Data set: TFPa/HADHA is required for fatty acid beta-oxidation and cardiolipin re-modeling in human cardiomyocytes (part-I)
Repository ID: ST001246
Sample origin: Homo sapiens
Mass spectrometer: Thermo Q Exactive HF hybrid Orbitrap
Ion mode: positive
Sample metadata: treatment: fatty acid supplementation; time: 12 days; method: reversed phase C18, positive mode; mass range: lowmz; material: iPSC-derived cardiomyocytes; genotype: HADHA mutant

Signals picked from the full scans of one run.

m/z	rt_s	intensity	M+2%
225.209	525	6.5e5	-
141.000	527	3.1e6	-
131.162	527	3.0e6	-
493.408	528	4.2e5	-
130.166	528	2.3e5	-
352.248	529	1.0e6	-
150.027	529	2.7e6	-
214.102	529	9.4e5	-
903.663	529	2.5e5	-
887.688	530	1.3e6	20
911.766	530	3.4e5	-
952.810	530	2.9e5	-
966.826	530	2.7e5	23
151.027	531	2.2e5	-
187.062	531	8.7e5	-
909.744	531	7.0e5	-
197.081	531	5.3e5	-
865.707	531	2.9e5	-
573.488	532	1.3e6	11
236.168	532	1.1e6	-
760.585	532	4.5e5	-
623.503	532	3.7e5	-
663.453	532	2.9e5	-
738.661	532	2.3e5	-
220.679	532	2.3e5	-
815.695	532	2.3e5	-
419.315	533	2.6e5	-
814.692	533	4.8e5	-
532.439	533	3.7e5	-
195.157	533	3.3e5	-
149.873	533	2.9e5	-
684.651	533	2.8e5	-
761.588	533	2.6e5	-
890.723	533	2.4e5	-
366.285	533	2.1e5	-
840.707	534	5.9e5	30
331.248	534	2.2e5	-
764.676	535	4.7e5	-
480.396	535	2.2e5	-
393.290	535	4.2e5	-
731.653	535	3.1e5	-
730.650	536	3.9e5	-
409.383	537	4.5e5	-
135.084	537	5.3e5	-
1040.825	537	2.2e5	-
214.953	537	2.3e5	-
213.232	537	2.3e5	-
163.133	538	3.2e6	-
141.000	538	2.9e6	-
791.694	538	2.4e5	-
625.519	538	8.7e5	-
198.177	538	2.6e5	-
214.070	539	2.7e5	-
210.058	539	2.3e5	-
130.161	540	5.5e5	-
214.101	541	9.3e5	-
142.004	541	2.6e5	-
447.347	541	3.9e5	-
269.226	541	3.3e5	-
226.951	541	3.0e5	-
132.138	542	7.7e5	-
130.162	542	5.2e5	-
214.101	543	9.8e5	-
213.233	543	2.1e5	-
916.738	543	2.2e5	-
150.027	544	2.9e6	-
302.144	544	1.3e6	-
381.283	544	8.1e5	-
464.373	544	3.6e5	-
163.133	544	3.1e6	-
130.153	545	2.1e5	-
413.266	545	1.9e6	3
216.923	545	3.3e5	-
435.322	545	2.9e5	-
225.209	545	5.4e5	-
317.115	546	4.2e5	-
750.557	546	2.1e5	-
149.018	547	3.6e5	-
850.706	547	3.5e5	11
942.753	547	2.3e5	-
131.162	548	2.9e6	-
380.279	549	2.9e6	-
409.383	549	4.7e5	-
130.162	549	4.1e5	-
279.177	549	3.3e5	-
706.650	549	3.1e5	-
279.173	549	2.9e5	-
703.621	549	8.5e5	14
764.676	549	2.4e5	-
371.240	550	2.7e5	-
574.491	550	2.3e5	-
163.133	550	3.2e6	-
663.628	550	7.6e5	17
187.057	550	5.5e5	-
698.666	551	1.4e6	19
213.230	551	2.5e5	-
214.954	551	2.4e5	-
338.342	552	2.5e5	-
757.613	552	2.4e6	14
866.723	552	1.3e6	-
790.692	552	7.3e5	-
968.770	552	6.9e5	-
573.487	552	5.9e5	-
135.084	552	5.5e5	-
994.786	552	5.1e5	34
760.585	552	3.9e5	-
575.504	552	3.5e5	-
623.503	552	2.6e5	-
149.016	552	2.6e5	-
962.817	553	3.0e5	-
142.004	553	2.5e5	-
892.738	554	2.3e6	-
214.102	554	9.9e5	-
216.094	555	8.4e5	-
159.030	555	7.2e5	-
130.161	555	5.0e5	-
214.109	555	2.6e5	-
865.698	556	2.5e6	-
816.707	556	2.2e6	-
936.780	556	7.8e5	-
628.538	556	4.1e5	-
399.253	556	4.1e5	-
603.440	556	3.9e5	-
220.426	556	3.2e5	-
781.612	556	3.0e5	-
441.300	556	2.1e5	-
197.081	556	2.2e6	-
713.551	556	3.5e5	-
880.616	556	3.0e5	-
577.425	556	2.3e5	-
214.071	557	2.8e5	-
901.647	558	4.5e5	-
220.182	558	3.0e5	-
645.488	558	2.4e5	-
220.433	558	2.1e5	-
908.746	558	2.2e6	22
964.811	558	1.9e6	28
907.728	558	1.9e6	-
627.535	558	1.0e6	-
937.783	558	6.2e5	-
884.730	558	5.6e5	-
467.316	558	5.5e5	-
220.175	558	5.3e5	-
866.702	558	5.3e5	-
922.763	558	4.0e5	-
818.713	558	3.8e5	-
535.378	558	3.7e5	-
671.503	558	3.3e5	-
523.378	558	3.2e5	-
455.315	558	3.1e5	-
714.553	558	2.5e5	-
509.362	558	2.1e5	-
918.754	559	1.6e6	-
844.730	559	6.0e5	-
625.519	559	3.7e5	-
921.745	559	2.7e5	-
741.680	559	2.4e5	-
740.676	560	6.0e5	-
135.084	560	5.2e5	-
821.663	560	2.6e5	-
626.523	560	2.3e5	-
842.723	560	3.0e6	-
944.770	560	2.9e6	26
191.070	560	1.2e6	-
971.787	560	1.1e6	16
132.138	560	8.1e5	-
847.678	560	7.2e5	-
912.801	560	3.3e5	-
926.817	560	2.5e5	-
1028.863	560	2.2e5	-
371.240	560	2.2e5	-
1014.847	560	2.1e5	-
949.725	561	6.4e5	-
130.163	561	3.8e5	-
975.740	561	3.0e5	-
353.252	561	2.5e5	-
210.084	561	2.2e5	-
279.173	562	2.4e5	-
766.692	562	1.1e6	-
950.728	562	4.1e5	-
771.648	562	3.4e5	-
435.322	562	2.8e5	-
413.266	563	1.6e6	-
873.694	563	1.2e6	22
848.682	563	4.1e5	-
923.708	563	3.6e5	-
938.817	563	3.3e5	-
832.697	563	3.1e5	-
871.750	563	3.1e5	-
952.832	563	2.7e5	-
897.768	563	2.6e5	-
836.770	563	2.1e5	-
214.954	563	2.1e5	-
141.000	564	3.3e6	-
214.102	564	9.7e5	-
214.105	565	4.1e5	-
131.162	565	2.9e6	-
279.141	565	4.2e5	-
317.115	565	3.9e5	-
216.923	566	3.3e5	-
160.023	566	4.7e5	-
323.196	566	4.4e5	-
214.034	566	2.2e5	-
281.165	566	8.9e5	-
414.269	566	3.8e5	-
214.109	566	3.0e5	-
792.708	567	2.2e6	17
797.663	567	6.8e5	19
862.786	567	3.6e5	-
876.800	567	2.4e5	-
823.678	567	8.5e5	18
901.717	567	3.0e5	-
279.145	569	3.8e5	-
816.707	569	3.5e5	-
214.071	569	2.4e5	-
214.080	569	1.3e6	-
888.802	570	3.8e5	-
135.084	571	5.1e5	-
991.852	571	3.8e5	-
965.836	571	3.0e5	-
902.816	571	2.6e5	-
575.504	572	5.0e5	-
818.723	572	3.2e6	21
492.405	572	1.2e6	-
532.439	572	3.0e5	-
949.726	572	2.9e5	-
944.770	573	2.2e6	-
996.801	573	1.7e6	37
209.081	573	1.4e6	-
419.315	573	2.4e5	-
1001.756	573	2.2e5	-
663.453	573	2.2e5	-
970.786	573	2.1e6	-
599.503	573	6.8e5	-
1022.817	573	5.3e5	57
383.331	573	2.1e5	-
975.741	574	3.0e5	-
141.000	574	2.8e6	-
627.534	574	6.1e5	-
369.351	574	5.4e5	-
750.697	574	2.6e5	-
688.603	575	5.8e5	12
192.138	576	3.5e5	-
938.817	576	3.0e5	-
149.030	576	2.1e5	-
409.383	577	2.3e6	5
206.089	577	1.3e6	-
873.694	577	9.0e5	-
964.833	577	5.2e5	-
967.851	577	2.3e5	-
950.811	577	2.3e5	-
899.710	577	1.2e6	-
708.665	577	5.5e5	-
682.650	577	3.3e5	-
952.831	577	2.9e5	-
978.847	578	3.1e5	-
141.000	580	3.2e6	-
131.162	580	3.1e6	-
214.102	580	1.0e6	-
214.105	580	4.1e5	-
941.700	583	2.9e5	-
158.154	583	2.2e5	-
925.726	583	3.3e6	-
977.757	583	1.4e6	28
990.849	583	8.8e5	-
167.034	583	5.8e5	-
1004.864	583	5.7e5	-
226.951	583	3.4e5	-
1016.865	583	8.8e5	-
1030.879	583	5.7e5	37
1042.880	583	4.3e5	-
1002.845	583	2.2e5	-
135.084	584	5.6e5	-
967.715	584	3.0e5	23
1056.895	584	2.2e5	-
850.698	585	1.5e6	-
121.028	585	4.0e5	-
216.923	585	3.3e5	-
214.953	585	2.5e5	-
915.821	586	6.1e5	-
130.161	586	5.8e5	-
929.836	586	4.8e5	-
865.669	586	2.8e5	-
214.105	587	4.4e5	-
214.071	587	3.6e5	-
1003.773	587	3.3e5	-
130.165	587	2.9e5	-
149.016	587	2.6e5	-
214.031	587	2.2e5	-
849.694	587	2.4e6	-
851.701	587	4.8e5	-
927.820	587	2.2e5	-
954.847	588	9.6e5	22
914.818	588	8.6e5	-
714.619	588	7.8e5	10
928.831	588	6.3e5	-
768.708	588	2.6e6	16
940.833	588	1.5e6	-
773.663	588	4.4e5	-
838.786	588	3.7e5	-
891.684	588	3.6e5	-
1025.836	588	2.6e5	-
214.077	589	1.3e6	-
214.080	589	1.2e6	-
214.033	589	2.2e5	-
142.996	589	2.2e5	-
799.679	590	1.3e6	-
265.144	590	3.7e5	-
577.519	590	3.0e5	-
852.800	590	2.9e5	-
938.812	590	2.9e5	-
210.084	590	2.7e5	-
750.558	590	2.2e5	-
839.789	590	2.2e5	-
980.864	591	1.5e6	25
978.846	591	4.5e5	-
663.453	591	2.4e5	-
664.602	591	2.3e5	-
966.848	592	2.5e6	26
992.864	592	1.9e6	-
864.802	592	1.2e6	22
601.519	592	1.1e6	-
1006.879	592	1.1e6	-
952.829	592	6.1e5	-
878.816	592	5.5e5	-
224.188	592	4.6e5	-
917.698	592	4.5e5	-
224.195	592	3.3e5	-
1008.885	592	3.3e5	-
198.177	592	2.6e5	-
224.439	592	2.6e5	-
995.873	592	2.4e5	-
934.786	592	2.2e5	-
939.818	592	2.1e5	-
131.162	592	3.1e6	-
214.101	593	9.2e5	-
213.231	593	3.0e5	-
214.953	593	2.7e5	-
998.817	593	1.8e6	-
890.817	593	1.8e6	21
1007.883	593	7.8e5	-
603.535	593	7.2e5	-
125.107	593	5.0e5	-
602.522	593	5.0e5	-
943.715	593	4.8e5	39
230.692	593	3.8e5	-
964.828	593	2.9e5	-
230.943	593	2.7e5	-
230.699	593	2.6e5	-
575.504	593	2.4e5	-
1024.832	594	1.1e6	37
994.872	594	6.2e5	-
827.701	594	5.2e5	-
124.087	594	3.7e5	-
224.201	594	2.3e5	-
135.084	595	5.0e5	-
149.016	595	2.4e5	-
214.109	595	2.2e5	-
825.694	596	2.8e6	-
904.832	596	8.5e5	21
1004.775	596	2.8e5	-
850.770	596	2.7e5	-
841.668	596	2.2e5	-
226.951	596	2.2e5	-
279.152	597	7.2e5	-
931.851	597	7.9e5	-
867.684	597	3.9e5	-
218.084	597	2.3e5	-
214.105	598	4.3e5	-
130.164	598	3.6e5	-
903.819	598	2.6e5	-
211.193	598	7.4e5	-
888.800	599	2.7e5	-
916.833	599	2.2e6	27
930.848	599	1.0e6	-
752.712	599	4.1e5	-
894.702	599	3.4e5	-
932.855	599	2.8e5	-
872.869	599	2.7e5	-
211.685	599	2.7e5	-
879.731	599	1.3e6	-
957.867	599	1.2e6	-
190.050	599	2.3e5	-
914.816	600	3.6e5	-
218.439	600	2.7e5	-
218.188	600	4.8e5	-
218.195	600	3.1e5	-
213.191	600	2.7e5	-
942.848	601	3.1e6	23
956.863	601	1.5e6	-
910.786	601	5.5e5	-
893.699	601	5.4e5	-
858.755	601	4.2e5	-
958.871	601	4.1e5	-
929.835	601	3.8e5	-
876.790	601	3.6e5	-
247.167	601	3.3e5	-
984.886	601	2.7e5	-
884.770	601	7.2e5	27
906.751	601	2.9e5	-
